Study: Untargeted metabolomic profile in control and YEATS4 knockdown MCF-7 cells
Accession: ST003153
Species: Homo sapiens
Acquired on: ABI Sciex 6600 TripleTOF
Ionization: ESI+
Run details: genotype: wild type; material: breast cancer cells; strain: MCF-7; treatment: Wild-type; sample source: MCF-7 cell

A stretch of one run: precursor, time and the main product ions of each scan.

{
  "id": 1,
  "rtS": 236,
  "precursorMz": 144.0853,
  "data": [[41.0388,5],[43.0194,5],[56.0492,11],[58.9778,11],[77.0397,22],[84.0817,11],[89.0433,11],[91.0571,31],[115.0574,42],[116.0514,16],[117.0726,46],[127.0606,16],[128.0638,11],[144.0817,100]]
}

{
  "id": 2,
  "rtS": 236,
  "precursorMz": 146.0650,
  "data": [[58.9961,5],[65.0394,5],[89.0407,3],[91.0571,100],[117.0619,23],[118.0676,42],[128.0526,5],[146.0672,3]]
}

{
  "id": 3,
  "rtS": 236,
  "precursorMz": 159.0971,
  "data": [[54.9853,9],[91.0584,9],[98.9775,22],[105.0723,7],[115.0543,80],[116.0529,6],[117.0589,100],[118.0646,6],[130.0691,68],[131.0792,5],[132.0835,96],[140.0565,5],[142.0695,44],[143.0763,5]]
}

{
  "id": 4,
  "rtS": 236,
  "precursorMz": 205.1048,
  "data": [[91.0557,4],[115.0589,7],[117.0695,4],[118.0691,100],[130.0707,5],[132.0851,13],[142.0712,8],[143.0780,13],[144.0850,23],[146.0655,86],[159.0980,5],[170.0656,8],[188.0783,4]]
}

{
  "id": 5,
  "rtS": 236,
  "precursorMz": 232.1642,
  "data": [[60.0827,6],[85.0354,100]]
}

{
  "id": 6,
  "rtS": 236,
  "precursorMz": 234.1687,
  "data": [[60.0827,3],[85.0315,100],[86.0336,8],[87.0350,9]]
}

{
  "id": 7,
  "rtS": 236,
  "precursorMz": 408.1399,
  "data": [[85.0315,2],[204.0399,12],[243.0520,100],[261.0640,6],[277.0560,3],[363.1200,3],[391.1137,2],[408.1407,3]]
}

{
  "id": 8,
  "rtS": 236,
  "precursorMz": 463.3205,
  "data": [[85.0302,6],[173.0864,6],[232.1648,100],[243.0542,2]]
}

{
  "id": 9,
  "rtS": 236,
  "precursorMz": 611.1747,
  "data": [[85.0302,2],[173.0864,4],[222.0943,2],[232.1627,92],[355.0800,4],[356.0870,4],[427.1091,2],[446.1015,2],[528.6265,3],[611.1721,100]]
}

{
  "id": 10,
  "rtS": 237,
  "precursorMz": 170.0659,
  "data": [[42.0368,11],[44.9080,5],[45.9976,5],[56.9661,26],[61.9422,5],[79.0546,5],[83.0410,5],[89.0419,11],[93.0607,11],[95.0656,11],[111.0956,11],[115.0572,100],[142.0710,45],[170.0672,26]]
}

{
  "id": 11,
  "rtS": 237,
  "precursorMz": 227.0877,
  "data": [[43.9926,20],[65.9275,20],[66.9447,20],[70.0689,40],[72.0807,80],[84.0816,100],[84.9912,20],[86.0948,20],[98.9760,40],[100.0794,60],[103.0109,40],[105.0722,40],[113.0042,40],[141.1462,40]]
}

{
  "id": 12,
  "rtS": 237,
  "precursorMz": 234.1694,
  "data": [[60.0826,8],[61.0857,3],[71.0511,2],[72.0532,2],[85.0301,100],[86.0335,57],[87.0349,59]]
}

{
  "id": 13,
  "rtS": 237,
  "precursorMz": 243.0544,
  "data": [[56.9650,34],[60.0837,23],[65.9686,23],[81.9980,78],[85.0301,81],[86.0348,73],[87.0362,75],[98.9802,23],[100.9756,46],[156.0195,100],[174.0267,34],[184.0105,34],[197.0424,46],[229.0444,46]]
}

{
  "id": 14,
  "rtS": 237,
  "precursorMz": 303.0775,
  "data": [[56.9672,9],[98.9802,18],[156.0160,53],[170.0360,9],[174.0286,11],[176.0459,11],[184.0143,9],[186.0272,39],[197.0444,33],[199.0578,14],[204.0376,21],[213.0419,11],[229.0402,11],[243.0496,100]]
}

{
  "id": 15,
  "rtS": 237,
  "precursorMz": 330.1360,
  "data": [[98.9788,100],[127.0113,6],[156.0248,4],[183.0052,45],[186.0329,4],[188.0665,4],[197.0543,6],[201.0495,4],[206.0702,4],[226.9711,4],[229.0317,4],[243.0518,6],[271.0649,4],[272.0746,4]]
}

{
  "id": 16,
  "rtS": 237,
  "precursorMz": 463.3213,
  "data": [[85.0301,5],[173.0880,4],[232.1646,100]]
}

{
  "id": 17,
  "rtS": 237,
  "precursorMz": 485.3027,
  "data": [[85.0288,2],[195.0687,12],[232.1646,100],[254.1458,9]]
}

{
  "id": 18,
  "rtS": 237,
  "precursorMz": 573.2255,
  "data": [[120.0795,2],[166.0917,4],[188.0780,4],[195.0707,11],[205.1010,3],[243.0474,18],[254.1503,4],[277.0627,3],[342.1750,3],[363.1169,3],[369.1378,4],[391.1216,4],[408.1374,100],[447.1494,2]]
}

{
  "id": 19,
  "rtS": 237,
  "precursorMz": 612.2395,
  "data": [[166.1388,4],[188.0761,6],[243.0561,10],[261.0592,4],[281.0632,4],[316.0723,6],[355.0955,6],[356.0840,6],[357.0871,4],[391.1160,4],[402.1123,4],[408.1402,50],[430.1258,12],[447.1583,100]]
}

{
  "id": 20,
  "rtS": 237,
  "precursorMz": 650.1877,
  "data": [[74.0084,2],[108.9640,2],[110.0051,2],[205.1030,2],[213.8221,2],[243.0583,2],[259.8118,2],[408.1402,4],[419.2220,8],[447.1464,11],[466.1162,4],[485.1147,6],[612.1862,8],[650.1801,100]]
}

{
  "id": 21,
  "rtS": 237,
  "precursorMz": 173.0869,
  "data": [[41.0405,21],[43.0589,25],[57.0351,25],[72.0103,25],[84.0532,25],[85.0314,100],[94.0843,25],[94.9437,25],[112.9266,25],[117.0618,25],[130.8716,25],[131.9848,25],[134.8565,25],[145.0768,25]]
}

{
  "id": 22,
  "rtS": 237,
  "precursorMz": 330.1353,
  "data": [[40.0552,3],[56.9661,3],[98.9788,100],[127.0082,9],[158.9950,3],[183.0033,37],[188.0607,7],[198.9606,3],[229.0508,3],[242.0756,5],[271.0580,3]]
}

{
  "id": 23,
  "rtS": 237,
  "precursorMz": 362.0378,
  "data": [[98.9788,11],[120.0856,6],[154.9401,11],[172.9457,11],[183.0014,11],[188.0780,11],[196.9635,11],[214.9601,100],[223.9620,11],[244.0563,11],[269.9716,28],[270.9770,92],[289.0187,11],[362.0358,33]]
}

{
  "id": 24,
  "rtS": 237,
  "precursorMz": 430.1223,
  "data": [[42.9364,4],[87.0087,4],[108.8789,4],[130.0144,4],[160.9930,4],[204.0437,18],[205.0466,18],[214.9683,9],[269.9739,9],[276.7821,9],[339.0626,9],[369.1053,9],[370.1212,18],[430.1258,100]]
}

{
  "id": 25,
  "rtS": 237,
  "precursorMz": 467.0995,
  "data": [[59.9509,3],[111.9564,3],[127.0525,3],[146.1163,3],[164.8064,3],[196.2049,3],[204.0417,6],[243.0539,6],[244.0585,6],[320.0298,9],[375.0339,9],[376.0307,21],[430.1404,9],[467.0998,100]]
}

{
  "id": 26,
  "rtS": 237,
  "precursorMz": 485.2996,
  "data": [[63.0097,2],[83.0602,2],[89.9926,2],[107.0187,4],[113.0580,2],[147.0709,2],[158.1119,2],[166.0898,2],[188.0800,2],[195.0707,100],[196.9083,2],[254.1481,79],[388.4302,4],[467.1180,4]]
}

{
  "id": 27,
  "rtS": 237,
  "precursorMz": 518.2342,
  "data": [[72.8907,6],[79.9468,6],[116.0240,6],[122.1551,6],[187.2271,6],[188.0241,6],[195.0687,62],[254.1436,32],[280.8300,13],[286.9890,13],[335.1457,13],[353.1437,100],[371.1548,13],[416.9806,13]]
}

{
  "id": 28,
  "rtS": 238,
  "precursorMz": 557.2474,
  "data": [[104.9987,5],[118.9993,5],[131.9041,5],[133.0899,5],[140.1278,5],[172.0966,5],[174.0823,5],[188.0761,5],[227.1617,5],[256.7537,5],[353.1490,25],[375.1292,34],[392.1589,100],[497.1114,15]]
}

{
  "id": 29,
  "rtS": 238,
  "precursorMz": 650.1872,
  "data": [[49.9229,3],[187.9316,3],[210.0596,3],[264.8673,3],[300.9370,3],[308.3398,3],[314.2361,3],[319.0375,3],[327.1793,3],[338.1807,3],[392.1729,7],[419.2364,13],[485.1023,10],[650.1908,100]]
}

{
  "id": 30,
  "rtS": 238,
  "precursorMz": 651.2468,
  "data": [[79.8966,9],[114.0239,9],[119.8609,9],[202.0970,9],[210.0332,9],[216.1424,9],[243.0561,18],[255.7615,9],[272.7705,9],[282.0300,9],[356.9862,18],[419.2134,18],[420.2240,18],[447.1643,100]]
}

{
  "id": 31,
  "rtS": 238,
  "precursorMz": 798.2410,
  "data": [[155.0608,100],[177.1647,100],[203.1994,100],[210.0596,100],[232.9404,100],[239.1761,100],[247.0071,100],[249.0788,100],[273.0770,100],[298.0501,100],[326.1201,100],[346.0150,100],[352.0617,100],[367.7188,100]]
}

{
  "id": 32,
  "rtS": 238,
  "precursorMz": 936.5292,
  "data": [[156.9002,13],[229.2423,13],[247.2568,13],[285.9401,13],[312.8575,13],[323.2838,13],[333.0983,13],[336.1782,13],[339.7098,13],[474.2067,39],[705.3758,100],[758.5524,26],[798.2410,39],[936.5358,65]]
}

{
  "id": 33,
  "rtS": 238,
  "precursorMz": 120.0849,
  "data": [[51.0242,4],[53.0395,9],[65.0405,5],[77.0421,100],[91.0570,41],[93.0729,9],[102.0490,5],[103.0580,87],[105.0507,3],[120.0857,8]]
}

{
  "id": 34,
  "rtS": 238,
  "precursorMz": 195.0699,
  "data": [[40.9883,8],[53.0415,8],[77.0409,76],[82.0171,30],[85.0172,8],[91.0597,30],[92.0359,8],[93.0743,15],[94.9999,15],[100.0317,8],[103.0566,100],[105.0478,15],[113.0133,23],[123.0094,15]]
}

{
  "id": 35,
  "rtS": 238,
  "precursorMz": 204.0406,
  "data": [[56.9683,17],[58.9810,12],[65.9652,17],[67.9825,100],[79.9808,12],[81.9993,17],[84.0481,17],[96.0507,12],[102.9696,29],[130.0706,23],[132.9992,17],[138.0578,17],[186.0311,17],[190.0201,47]]
}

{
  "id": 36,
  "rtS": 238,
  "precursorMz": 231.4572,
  "data": [[60.0827,4],[85.0315,100]]
}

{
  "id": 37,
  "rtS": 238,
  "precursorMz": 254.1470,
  "data": [[57.0351,3],[58.0661,3],[60.0859,3],[67.9813,3],[84.0803,3],[85.0328,100],[89.0379,8],[107.0217,3],[120.0826,13],[129.0771,3],[144.1086,3],[231.1721,3]]
}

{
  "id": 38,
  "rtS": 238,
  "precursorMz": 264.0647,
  "data": [[56.9661,24],[65.9652,5],[67.9825,100],[82.0006,9],[98.9789,40],[147.0164,27],[158.0325,6],[160.0441,9],[160.9967,6],[174.0231,9],[176.0423,32],[186.0292,32],[190.0221,31],[204.0358,52]]
}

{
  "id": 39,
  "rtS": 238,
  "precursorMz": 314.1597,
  "data": [[67.9813,15],[81.9980,10],[83.0001,10],[98.9761,25],[100.1146,10],[101.0124,10],[111.0127,10],[139.0370,10],[143.0224,20],[145.1649,10],[167.0222,100],[176.0479,15],[204.0418,20],[213.0687,15]]
}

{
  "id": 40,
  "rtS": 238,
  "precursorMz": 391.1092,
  "data": [[57.0712,7],[71.0855,11],[139.0288,7],[149.0255,78],[167.0385,7],[182.9977,15],[184.0067,7],[226.0195,7],[244.0410,11],[271.0674,11],[300.0455,22],[332.0425,11],[373.1070,11],[391.1134,100]]
}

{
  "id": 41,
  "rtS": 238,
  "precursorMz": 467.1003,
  "data": [[91.1133,4],[110.0774,4],[188.0801,4],[243.0497,4],[244.0608,6],[278.0158,4],[302.0084,4],[320.0275,18],[375.0396,6],[376.0418,12],[391.1023,6],[409.1461,4],[426.0609,4],[467.0970,100]]
}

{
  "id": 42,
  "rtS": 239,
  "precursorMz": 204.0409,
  "data": [[56.9661,31],[65.9675,15],[67.9825,100],[82.0006,17],[84.0455,43],[96.0466,32],[98.0624,14],[102.9710,91],[126.0597,12],[138.0578,40],[144.9736,11],[158.0307,13],[186.0292,15],[190.0221,44]]
}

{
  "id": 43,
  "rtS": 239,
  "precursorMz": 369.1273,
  "data": [[56.9672,6],[67.9825,5],[147.0148,10],[176.0443,9],[186.0293,10],[204.0398,100],[214.9562,19],[222.0482,6],[236.9451,18],[268.9729,8],[286.9869,9],[310.0056,7],[328.0164,6],[369.1246,8]]
}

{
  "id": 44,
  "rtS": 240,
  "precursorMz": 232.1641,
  "data": [[60.0827,3],[85.0315,100]]
}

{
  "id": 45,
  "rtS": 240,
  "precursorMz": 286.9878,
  "data": [[60.0827,3],[82.9988,2],[85.0315,100],[144.1086,3],[154.9367,5],[196.9479,3],[198.9688,7],[205.0448,3],[214.9624,10],[226.0788,3]]
}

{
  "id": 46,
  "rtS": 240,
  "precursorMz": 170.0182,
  "data": [[54.9854,3],[56.9683,8],[59.0469,3],[68.0510,6],[70.0667,6],[81.0604,3],[81.9994,14],[82.9835,6],[85.0757,3],[96.0674,6],[97.9944,100],[115.0590,8],[116.0091,6],[124.0107,8]]
}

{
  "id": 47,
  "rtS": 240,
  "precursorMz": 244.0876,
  "data": [[56.9662,26],[72.0832,13],[82.0160,26],[83.0015,26],[84.9979,26],[97.9985,39],[101.0111,91],[101.9526,26],[111.0114,26],[112.0563,100],[124.0295,26],[154.9439,26],[226.0832,39],[244.0897,39]]
}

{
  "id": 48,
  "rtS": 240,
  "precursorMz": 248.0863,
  "data": [[62.9930,40],[83.0015,100],[93.0717,20],[100.0276,40],[101.0125,20],[102.9341,20],[111.0085,40],[112.9089,20],[120.0905,60],[142.0177,20],[146.9229,40],[159.0662,20],[175.2231,20],[202.0775,40]]
}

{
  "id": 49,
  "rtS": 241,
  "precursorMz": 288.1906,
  "data": [[60.0893,25],[67.9803,25],[72.0856,25],[72.9676,25],[81.0730,75],[85.0303,100],[88.0779,50],[97.9888,50],[98.9790,75],[154.9386,75],[170.0126,75],[215.9631,50],[227.0881,50],[230.0776,50]]
}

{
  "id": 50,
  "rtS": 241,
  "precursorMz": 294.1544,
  "data": [[56.9758,20],[67.9849,20],[84.0482,40],[85.0329,40],[94.0695,20],[99.0839,40],[101.0591,40],[120.0828,100],[130.0531,60],[145.0635,20],[147.0831,60],[149.0274,20],[189.0800,40],[204.0421,60]]
}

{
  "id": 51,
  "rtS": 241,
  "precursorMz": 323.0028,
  "data": [[41.0388,8],[98.9762,34],[104.9989,4],[120.0890,4],[176.0034,13],[191.9977,26],[204.0400,13],[210.0213,8],[240.9927,100],[251.0417,8],[259.0042,17],[264.0314,13],[265.0257,8],[305.0522,8]]
}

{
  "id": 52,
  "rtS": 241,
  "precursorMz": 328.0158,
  "data": [[98.9846,10],[126.0283,10],[154.9404,10],[170.0162,15],[172.9423,10],[183.0075,10],[192.0035,15],[196.9540,10],[198.9689,20],[210.0173,10],[214.9688,100],[226.9716,15],[268.9731,28],[310.0034,25]]
}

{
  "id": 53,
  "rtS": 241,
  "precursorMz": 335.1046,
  "data": [[56.9662,7],[67.9814,4],[81.9981,4],[86.0989,4],[97.9944,15],[113.9881,3],[124.0107,4],[126.0252,25],[147.0115,4],[160.0497,4],[170.0162,100],[188.0264,5],[204.0441,20],[317.1282,4]]
}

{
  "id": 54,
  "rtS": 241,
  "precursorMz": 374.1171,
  "data": [[97.9958,10],[120.0813,5],[126.0268,20],[156.0093,5],[167.0242,5],[170.0162,100],[184.0089,5],[186.0237,5],[188.0341,5],[204.0400,10],[229.0406,10],[243.0500,37],[329.0867,25],[357.0905,10]]
}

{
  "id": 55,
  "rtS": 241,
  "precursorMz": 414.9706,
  "data": [[98.9776,20],[170.0181,10],[188.0225,10],[226.0156,20],[227.0627,10],[233.0931,10],[240.8923,10],[243.0479,20],[244.0282,10],[251.0105,20],[256.9726,100],[261.0551,10],[263.2190,10],[357.1170,20]]
}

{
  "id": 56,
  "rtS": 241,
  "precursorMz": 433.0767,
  "data": [[53.9059,13],[102.8742,13],[219.2198,26],[244.0260,26],[256.9726,65],[301.0741,26],[302.0186,26],[320.0279,39],[335.1129,26],[373.0450,26],[374.0392,39],[392.0567,52],[415.0809,26],[433.0725,100]]
}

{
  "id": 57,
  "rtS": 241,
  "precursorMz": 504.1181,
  "data": [[77.9429,33],[175.1189,33],[185.9988,33],[209.9847,33],[339.1150,67],[344.0109,67],[362.0498,67],[373.0559,67],[392.0512,67],[427.0687,67],[433.0725,67],[445.0724,100],[446.0840,67],[486.1067,67]]
}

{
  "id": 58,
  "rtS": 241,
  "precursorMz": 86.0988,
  "data": [[41.0406,88],[42.0360,6],[43.0563,22],[44.0505,100],[44.9533,5],[47.9831,5],[53.9998,5],[56.0566,6],[59.0512,5],[59.9815,5],[66.9678,5],[68.0614,5],[70.0702,6],[86.0950,6]]
}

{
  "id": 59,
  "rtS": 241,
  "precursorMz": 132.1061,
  "data": [[41.0397,29],[43.0553,52],[44.0514,100],[69.0715,3],[86.0989,24]]
}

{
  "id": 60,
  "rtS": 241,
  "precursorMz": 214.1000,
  "data": [[43.0544,10],[44.0496,30],[56.9652,15],[69.0692,10],[82.0172,10],[82.9989,20],[86.1002,100],[95.0549,10],[101.0097,15],[110.0215,10],[111.0040,10],[135.0739,10],[154.0408,10],[168.0939,20]]
}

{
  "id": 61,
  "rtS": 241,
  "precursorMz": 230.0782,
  "data": [[40.9704,2],[54.9874,2],[56.9673,21],[71.9532,5],[86.0989,5],[97.9944,9],[98.9790,100],[100.9927,4],[108.0157,4],[122.0280,3],[124.0467,6],[126.0268,6],[153.0273,7],[170.0602,4]]
}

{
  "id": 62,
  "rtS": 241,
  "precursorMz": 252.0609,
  "data": [[56.9662,100],[81.9969,17],[84.9616,13],[97.9930,42],[98.9776,16],[100.9942,15],[108.0142,47],[122.0295,17],[124.0451,51],[126.0252,38],[140.0433,37],[142.0595,18],[152.0431,16],[170.0565,95]]
}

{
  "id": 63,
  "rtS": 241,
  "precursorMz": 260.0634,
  "data": [[56.9673,5],[71.9532,2],[96.9994,2],[98.9776,100],[100.9843,2],[113.0642,2],[126.0283,2],[159.0006,2],[170.0529,5],[188.0707,2],[216.0581,5],[252.1808,2]]
}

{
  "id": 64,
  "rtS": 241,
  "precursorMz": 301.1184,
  "data": [[56.9652,18],[84.9616,4],[86.1002,19],[97.9958,18],[98.9776,9],[124.0467,16],[126.0268,49],[140.0416,16],[142.0595,4],[152.0449,5],[153.0256,24],[170.0199,100],[188.0688,8],[283.1433,9]]
}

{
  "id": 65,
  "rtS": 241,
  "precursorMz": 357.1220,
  "data": [[52.9608,18],[98.9818,37],[120.0797,18],[210.0601,55],[214.9667,73],[226.0198,37],[227.0012,37],[238.0130,37],[244.0370,73],[270.9914,37],[298.0482,55],[337.1071,37],[339.0632,37],[357.1223,100]]
}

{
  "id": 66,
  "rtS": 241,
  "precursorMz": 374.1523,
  "data": [[65.9676,6],[156.0181,9],[170.0181,33],[174.0271,6],[186.0314,6],[195.0298,6],[197.0527,6],[199.0582,9],[200.0071,9],[229.0300,6],[243.0500,100],[261.0642,9],[329.0841,9],[354.1038,9]]
}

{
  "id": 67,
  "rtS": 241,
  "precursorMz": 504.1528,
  "data": [[185.1010,33],[191.9977,33],[242.9427,33],[243.0544,67],[339.0322,67],[362.0445,67],[366.1097,67],[373.1211,67],[391.1084,67],[403.1170,67],[413.0705,67],[423.1367,67],[445.0695,100],[486.1532,67]]
}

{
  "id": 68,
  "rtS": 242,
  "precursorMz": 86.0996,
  "data": [[41.0396,100],[42.0341,6],[43.0571,61],[44.0514,100],[53.0139,3],[57.0616,3],[70.0689,3]]
}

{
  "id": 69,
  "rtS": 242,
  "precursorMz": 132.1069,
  "data": [[41.0396,27],[43.0553,60],[44.0514,100],[86.0987,28]]
}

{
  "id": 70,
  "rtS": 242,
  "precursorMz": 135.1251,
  "data": [[40.0295,3],[41.0360,3],[42.0460,4],[43.0516,29],[44.0504,69],[45.0560,43],[46.0739,100],[55.0176,2],[58.0735,3],[71.0831,3],[72.0890,4],[76.0842,2],[86.0987,47],[89.1175,68]]
}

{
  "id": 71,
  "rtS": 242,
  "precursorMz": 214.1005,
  "data": [[41.0396,7],[43.0534,15],[44.0504,22],[82.9988,85],[86.0974,100],[89.1175,29],[97.0671,15],[101.0152,15],[111.0083,37],[112.0293,15],[123.0047,15],[154.0405,15],[168.0918,39],[196.0908,15]]
}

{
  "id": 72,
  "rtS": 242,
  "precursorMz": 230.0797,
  "data": [[54.9863,7],[56.9640,14],[71.9554,5],[86.1000,3],[98.9760,100],[108.0140,4],[124.0465,5],[140.0414,3],[153.0270,5],[170.0562,5]]
}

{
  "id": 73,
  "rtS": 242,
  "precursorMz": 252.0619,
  "data": [[56.9672,100],[72.9603,7],[81.9980,14],[82.9796,7],[83.9772,9],[98.9774,20],[108.0140,30],[111.0142,7],[122.0371,16],[124.0465,61],[140.0414,49],[142.0593,12],[152.0429,15],[170.0562,77]]
}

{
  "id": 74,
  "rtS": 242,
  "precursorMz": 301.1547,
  "data": [[56.9661,22],[72.9615,8],[86.1000,23],[97.9942,6],[108.0155,7],[124.0480,14],[126.0234,8],[140.0447,18],[142.0576,7],[152.0446,6],[153.0270,31],[170.0544,100],[188.0627,10],[301.1516,10]]
}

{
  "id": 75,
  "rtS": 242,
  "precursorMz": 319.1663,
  "data": [[56.9672,20],[72.9615,10],[84.9602,10],[86.0987,36],[124.0512,15],[142.0191,20],[153.0288,25],[170.0544,100],[173.0049,15],[188.0627,25],[217.0566,15],[221.0293,20],[284.1274,20],[301.1614,27]]
}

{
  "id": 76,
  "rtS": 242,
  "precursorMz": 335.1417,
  "data": [[56.9661,12],[67.9801,15],[126.0250,4],[147.0164,14],[160.0494,7],[160.9966,4],[170.0196,7],[174.0305,4],[176.0460,13],[178.0618,4],[186.0291,15],[190.0298,5],[204.0417,100],[222.0564,5]]
}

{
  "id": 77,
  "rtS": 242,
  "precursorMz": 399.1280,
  "data": [[49.9448,7],[136.0652,10],[172.9513,10],[176.0422,7],[186.0368,7],[204.0377,17],[211.1406,7],[227.0792,7],[250.1024,10],[268.0193,13],[286.0399,41],[313.1335,13],[358.1210,10],[399.1279,100]]
}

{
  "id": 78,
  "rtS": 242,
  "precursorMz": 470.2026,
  "data": [[132.1044,1],[286.0399,1],[313.1459,1],[332.0373,1],[339.1118,2],[357.1164,5],[399.1223,2],[405.1589,1],[411.1355,1],[413.6612,1],[429.1471,1],[452.1650,1],[470.2001,100]]
}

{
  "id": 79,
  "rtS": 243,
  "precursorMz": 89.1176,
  "data": [[43.0304,100],[44.0514,5],[45.0570,5],[46.0759,5],[72.0831,3]]
}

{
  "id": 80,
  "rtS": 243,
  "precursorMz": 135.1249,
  "data": [[40.0313,4],[42.0460,3],[43.0516,18],[44.0514,45],[45.0561,40],[46.0739,100],[89.1189,45]]
}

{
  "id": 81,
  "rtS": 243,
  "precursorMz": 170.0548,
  "data": [[43.0525,5],[44.0505,5],[45.0608,5],[46.0749,10],[56.9651,100],[70.0678,10],[81.9981,10],[83.0629,10],[89.1176,15],[97.0782,10],[115.0634,10],[122.0279,10],[124.0889,15],[142.0712,10]]
}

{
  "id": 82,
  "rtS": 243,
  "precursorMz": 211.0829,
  "data": [[54.9864,5],[56.9651,100],[81.0034,8],[81.9981,11],[84.9655,5],[97.0007,5],[97.9943,14],[100.9997,5],[105.9992,5],[108.0185,40],[109.9935,8],[122.0310,14],[124.0482,11],[170.0509,11]]
}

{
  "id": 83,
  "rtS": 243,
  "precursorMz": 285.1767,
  "data": [[56.9662,5],[84.9616,2],[86.1001,6],[110.0805,3],[111.0365,2],[123.0032,2],[135.0330,6],[136.0408,9],[152.0604,89],[153.0637,100],[154.0738,6],[170.0528,8],[239.1764,5],[267.1759,3]]
}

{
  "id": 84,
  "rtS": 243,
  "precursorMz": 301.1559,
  "data": [[56.9662,20],[72.9616,6],[86.0988,23],[108.0127,4],[124.0451,14],[132.1045,3],[140.0415,13],[142.0578,5],[152.0430,5],[153.0272,22],[170.0546,100],[179.0630,3],[188.0648,9],[301.1520,12]]
}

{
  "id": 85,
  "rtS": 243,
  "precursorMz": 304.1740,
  "data": [[56.9651,23],[72.9604,9],[86.1001,9],[110.9758,9],[124.0513,15],[140.0382,12],[143.0595,9],[152.0430,9],[153.0307,15],[155.0400,12],[170.0546,100],[173.0753,31],[188.0667,12],[301.1593,12]]
}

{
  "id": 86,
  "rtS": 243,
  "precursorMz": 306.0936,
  "data": [[174.0455,100]]
}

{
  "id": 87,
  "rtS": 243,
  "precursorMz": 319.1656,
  "data": [[86.0962,4],[87.9711,3],[98.9790,3],[140.0066,3],[142.0192,12],[144.0395,3],[170.0601,7],[174.0436,100],[188.0610,4],[217.0465,4],[221.0254,4],[284.1277,4],[301.1569,5],[306.0937,5]]
}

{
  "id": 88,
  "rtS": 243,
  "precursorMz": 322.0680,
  "data": [[56.9641,6],[86.0988,30],[132.1110,10],[145.9738,6],[162.0631,6],[170.0564,37],[190.0203,100],[204.0379,10],[218.0394,6],[224.0317,6],[245.1182,6],[254.0163,6],[256.0249,6],[322.0724,16]]
}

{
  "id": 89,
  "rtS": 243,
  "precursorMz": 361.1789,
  "data": [[86.1001,7],[98.9790,41],[153.0272,42],[170.0564,81],[171.0383,6],[188.0687,14],[212.0649,6],[230.0775,85],[264.0837,7],[283.1478,8],[284.1301,16],[301.1569,100],[319.1635,12],[320.1333,38]]
}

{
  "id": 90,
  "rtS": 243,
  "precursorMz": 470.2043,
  "data": [[98.9748,1],[140.0432,1],[153.0289,1],[170.0583,2],[171.0402,1],[230.0838,3],[256.0271,1],[301.1520,3],[320.1384,1],[339.1070,1],[357.1088,2],[404.6588,1],[413.6617,1],[470.2097,100]]
}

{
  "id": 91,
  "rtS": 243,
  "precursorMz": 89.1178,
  "data": [[40.0348,3],[40.9218,2],[41.0370,2],[42.0232,6],[43.0304,100],[44.0589,9],[45.0542,3],[45.9491,2],[48.9792,2],[49.9478,2],[52.0564,2],[52.9546,2],[54.0142,2],[72.0485,6]]
}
